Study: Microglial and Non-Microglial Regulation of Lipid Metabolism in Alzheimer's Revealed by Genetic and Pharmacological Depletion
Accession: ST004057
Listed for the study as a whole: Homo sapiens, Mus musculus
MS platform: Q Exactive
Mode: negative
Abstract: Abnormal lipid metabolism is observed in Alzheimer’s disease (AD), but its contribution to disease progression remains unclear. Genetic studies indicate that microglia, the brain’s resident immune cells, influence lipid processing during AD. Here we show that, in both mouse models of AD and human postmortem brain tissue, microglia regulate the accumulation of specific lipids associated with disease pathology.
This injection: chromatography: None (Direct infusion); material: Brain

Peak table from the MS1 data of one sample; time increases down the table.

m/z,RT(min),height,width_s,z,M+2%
864.564,0.03,5.3e4,3,-,-
699.603,0.03,5.0e4,13,-,-
589.476,0.05,4.4e4,3,-,-
730.645,0.05,4.1e4,4,-,-
741.650,0.06,5.6e4,22,-,-
912.455,0.06,5.4e4,5,-,-
746.640,0.06,4.2e4,8,-,-
819.488,0.08,4.8e4,5,-,-
757.663,0.09,4.9e4,8,-,-
926.928,0.09,4.6e4,5,-,-
992.918,0.10,5.7e4,6,-,-
795.530,0.10,5.7e4,6,-,-
756.660,0.10,5.7e4,13,-,-
908.920,0.11,4.5e4,4,-,-
900.925,0.11,4.5e4,4,-,-
604.513,0.11,4.1e4,6,-,-
532.295,0.12,5.5e4,19,-,-
546.311,0.13,5.5e4,12,-,-
524.296,0.13,5.3e4,11,-,-
848.561,0.13,4.8e4,4,-,-
619.285,0.14,4.7e4,8,-,-
633.501,0.14,4.4e4,18,-,-
781.472,0.15,5.6e4,5,-,-
617.943,0.15,5.2e4,6,-,-
819.487,0.15,5.2e4,15,-,-
734.531,0.15,5.1e4,13,-,-
565.366,0.15,4.7e4,14,-,-
768.953,0.15,4.7e4,5,-,-
851.493,0.15,4.2e4,3,-,-
910.934,0.16,4.4e4,3,-,-
755.665,0.16,4.4e4,8,-,-
858.654,0.17,5.4e4,4,-,-
628.379,0.17,5.0e4,5,-,-
801.481,0.17,4.9e4,9,-,-
734.938,0.17,4.7e4,5,-,-
746.556,0.17,4.6e4,6,-,-
818.579,0.17,4.1e4,5,-,-
975.918,0.18,5.5e4,5,-,-
751.425,0.18,5.3e4,5,-,-
918.593,0.18,5.2e4,3,-,-
988.924,0.18,5.2e4,3,-,-
912.456,0.18,5.2e4,13,-,-
776.495,0.18,4.5e4,6,-,-
567.433,0.19,5.8e4,21,-,-
671.571,0.19,5.1e4,3,-,-
689.481,0.19,4.8e4,5,-,-
946.576,0.19,4.3e4,2,-,-
902.634,0.24,3.6e4,4,-,-
601.949,0.25,4.8e4,5,-,-
535.301,0.25,3.1e4,7,-,-
830.624,0.26,4.5e4,4,-,-
845.543,0.26,3.4e4,5,-,-
686.854,0.27,4.6e4,8,-,-
579.445,0.27,3.3e4,4,-,-
537.477,0.27,3.1e4,2,-,-
850.520,0.29,4.9e4,10,-,-
702.613,0.29,4.2e4,9,-,-
770.566,0.29,4.1e4,6,-,-
531.415,0.29,3.7e4,4,-,-
746.640,0.29,3.1e4,4,-,-
975.918,0.30,5.3e4,4,-,-
757.663,0.30,3.3e4,6,-,-
701.600,0.31,4.9e4,7,-,-
506.322,0.31,4.7e4,6,-,-
760.482,0.31,3.4e4,3,-,-
988.924,0.32,5.3e4,9,-,-
832.498,0.32,5.2e4,6,-,-
591.399,0.34,4.5e4,4,-,-
514.343,0.34,4.2e4,11,-,-
808.927,0.34,4.1e4,6,-,-
545.318,0.35,5.6e4,10,-,-
781.556,0.35,5.4e4,7,-,-
833.515,0.35,5.3e4,9,-,-
814.718,0.35,5.1e4,3,-,-
874.486,0.35,4.7e4,4,-,-
800.561,0.35,4.6e4,9,-,-
654.556,0.35,4.3e4,11,-,-
876.931,0.35,3.7e4,3,-,-
768.953,0.36,5.9e4,10,-,-
767.934,0.36,5.4e4,8,-,-
626.525,0.36,4.9e4,7,-,-
713.618,0.36,4.5e4,5,-,-
726.453,0.36,4.2e4,6,-,-
746.557,0.36,3.9e4,5,-,-
902.517,0.37,5.8e4,8,-,-
925.921,0.37,4.9e4,8,-,-
858.654,0.37,4.4e4,3,-,-
632.507,0.37,3.9e4,10,-,-
753.559,0.37,3.4e4,4,-,-
852.934,0.37,5.9e4,10,-,-
910.459,0.37,4.9e4,5,-,-
881.536,0.37,4.8e4,3,-,-
786.926,0.37,4.7e4,5,-,-
619.285,0.38,5.7e4,10,-,-
776.495,0.38,5.6e4,4,-,-
826.935,0.38,5.0e4,6,-,-
568.966,0.38,4.7e4,4,-,-
744.411,0.38,4.6e4,5,-,-
588.579,0.42,3.4e2,3,2,-
588.055,0.42,2.8e2,4,-,-
588.075,0.42,1.9e2,5,-,-
589.070,0.43,1.6e2,4,-,-
588.543,0.44,2.7e2,9,-,-
588.035,0.44,2.0e2,5,-,-
589.062,0.44,1.8e2,7,-,-
588.015,0.44,3.0e2,7,2,-
588.504,0.45,3.5e2,8,2,-
588.484,0.47,3.2e2,11,-,-
588.494,0.47,3.1e2,12,2,-
588.981,0.51,2.8e2,12,-,-
587.978,0.51,2.7e2,13,-,-
587.957,0.51,2.5e2,11,-,-
588.533,0.51,2.4e2,6,-,-
587.987,0.51,1.4e2,4,-,-
588.453,0.52,3.2e2,10,-,-
588.515,0.52,3.1e2,9,-,-
588.443,0.53,3.4e2,11,-,-
588.462,0.53,3.3e2,8,-,-
587.947,0.53,2.7e2,9,-,-
588.473,0.56,3.5e2,13,-,-
587.938,0.58,3.2e2,7,-,-
587.929,0.58,2.1e2,11,-,-
589.013,0.59,1.8e2,5,-,-
588.426,0.61,3.7e2,10,2,-
588.434,0.61,3.1e2,7,2,-
588.405,0.61,3.1e2,5,-,-
587.910,0.61,2.5e2,4,-,-
587.919,0.61,2.5e2,6,-,-
588.946,0.62,2.0e2,6,-,-
588.416,0.65,3.5e2,9,-,-
588.393,0.65,2.6e2,2,-,-
550.195,0.71,4.6e4,3,-,-
514.218,0.71,3.5e4,3,-,-
797.268,0.71,2.4e4,4,-,-
621.222,0.71,2.4e4,4,-,-
603.473,0.71,4.9e4,16,-,-
734.531,0.71,4.5e4,13,-,-
886.919,0.71,3.0e4,17,-,-
867.517,0.71,2.7e4,3,-,-
761.292,0.71,2.6e4,5,-,-
501.279,0.71,2.4e4,4,-,-
579.445,0.71,2.4e4,3,-,-
783.567,0.71,2.2e4,3,-,-
754.549,0.71,1.8e4,3,-,-
687.385,0.71,1.7e4,4,-,-
987.916,0.72,2.1e4,4,-,-
566.951,0.74,2.6e4,12,-,-
552.270,0.75,2.3e4,7,-,-
868.539,0.75,1.3e4,5,-,-
904.927,0.76,4.3e4,12,-,-
788.939,0.76,3.2e4,9,-,-
988.924,0.76,1.5e4,5,-,-
614.093,0.77,5.4e4,7,-,-
920.609,0.77,3.4e4,3,-,-
770.932,0.77,3.0e4,16,-,-
804.934,0.78,4.3e4,8,-,-
781.513,0.78,4.1e4,16,-,-
631.485,0.78,3.3e4,3,-,-
936.915,0.78,3.1e4,13,-,-
680.507,0.78,2.8e4,7,-,-
843.590,0.78,2.5e4,16,-,-
960.930,0.78,2.4e4,4,-,-
864.566,0.78,2.4e4,15,-,-
545.318,0.78,2.3e4,15,-,-
877.586,0.78,2.3e4,4,-,-
692.940,0.78,2.2e4,3,-,-
736.947,0.78,2.1e4,3,-,-
821.932,0.78,1.6e4,5,-,-
629.373,0.78,1.6e4,6,-,-
870.924,0.78,4.1e4,16,-,-
720.936,0.78,4.0e4,15,-,-
568.966,0.78,3.4e4,5,-,-
538.956,0.78,2.6e4,5,-,-
738.942,0.78,2.2e4,8,-,-
886.840,0.79,5.7e4,14,-,-
780.564,0.79,5.4e4,9,-,-
838.536,0.79,4.0e4,6,-,-
872.634,0.79,3.8e4,13,-,-
546.311,0.79,2.7e4,3,-,-
786.847,0.79,2.7e4,16,-,-
740.514,0.79,2.6e4,4,-,-
633.501,0.79,2.5e4,5,-,-
851.653,0.79,2.3e4,9,-,-
872.669,0.79,1.8e4,4,-,-
875.653,0.79,1.8e4,6,-,-
850.605,0.80,5.8e4,6,-,-
782.563,0.80,5.5e4,13,-,-
848.590,0.80,5.0e4,13,1,-
821.625,0.80,4.9e4,13,-,-
817.611,0.80,4.9e4,9,-,-
833.643,0.80,4.6e4,14,-,-
688.946,0.80,4.2e4,14,-,-
842.587,0.80,4.1e4,17,-,-
549.317,0.80,4.1e4,10,-,-
889.668,0.80,3.9e4,7,1,-
861.592,0.80,3.8e4,14,-,-
769.499,0.80,2.6e4,12,-,-
872.517,0.80,2.5e4,11,-,-
870.508,0.80,2.2e4,13,-,-
892.613,0.81,5.7e4,14,-,-
